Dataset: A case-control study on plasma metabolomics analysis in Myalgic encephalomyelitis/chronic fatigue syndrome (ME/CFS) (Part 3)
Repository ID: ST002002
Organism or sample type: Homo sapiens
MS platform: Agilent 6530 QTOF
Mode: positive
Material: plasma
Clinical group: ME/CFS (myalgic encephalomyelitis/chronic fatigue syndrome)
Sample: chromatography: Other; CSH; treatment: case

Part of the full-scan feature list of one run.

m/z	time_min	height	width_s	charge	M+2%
863.788	10.68	2.5e4	7	-	-
213.190	10.69	7.8e4	19	-	-
239.224	10.69	7.5e4	18	1	-
888.801	10.69	3.2e4	7	1	33
425.197	10.72	2.6e4	16	1	-
439.213	10.72	2.3e4	15	1	-
226.211	10.72	3.2e4	19	-	-
212.196	10.72	3.1e4	19	-	-
214.193	10.73	1.1e4	20	-	-
227.206	10.76	7.3e4	19	1	-
225.208	10.77	2.2e5	19	-	-
211.193	10.77	2.2e5	19	-	-
241.221	10.77	2.8e4	18	1	-
1010.910	10.78	1.8e4	4	1	28
253.239	10.78	1.6e4	20	-	-
996.896	10.79	2.8e4	4	1	28
953.832	10.79	1.1e4	8	1	-
894.851	10.81	1.3e4	9	-	-
926.820	10.82	1.2e5	6	1	26
935.886	10.82	2.6e4	7	1	-
857.752	10.83	9.7e3	6	1	-
920.869	10.86	1.3e5	6	1	24
824.774	10.86	4.9e4	6	1	18
855.746	10.86	4.3e4	6	1	-
934.882	10.86	4.0e4	7	-	-
932.866	10.86	3.7e4	7	1	-
918.847	10.86	2.8e4	7	-	-
906.845	10.86	2.0e4	7	-	-
876.805	10.87	2.4e6	6	1	21
850.791	10.87	6.3e5	6	1	20
881.762	10.87	1.6e5	7	1	21
960.899	10.87	1.1e5	7	1	26
946.885	10.87	4.3e5	7	1	25
919.852	10.88	1.4e4	8	-	-
897.736	10.88	1.1e4	6	1	-
917.831	10.88	1.1e4	5	-	-
939.722	10.88	1.0e4	6	1	63
902.821	10.90	7.9e5	7	1	25
391.285	10.90	9.4e4	8	1	6
122.055	10.90	1.2e4	10	-	-
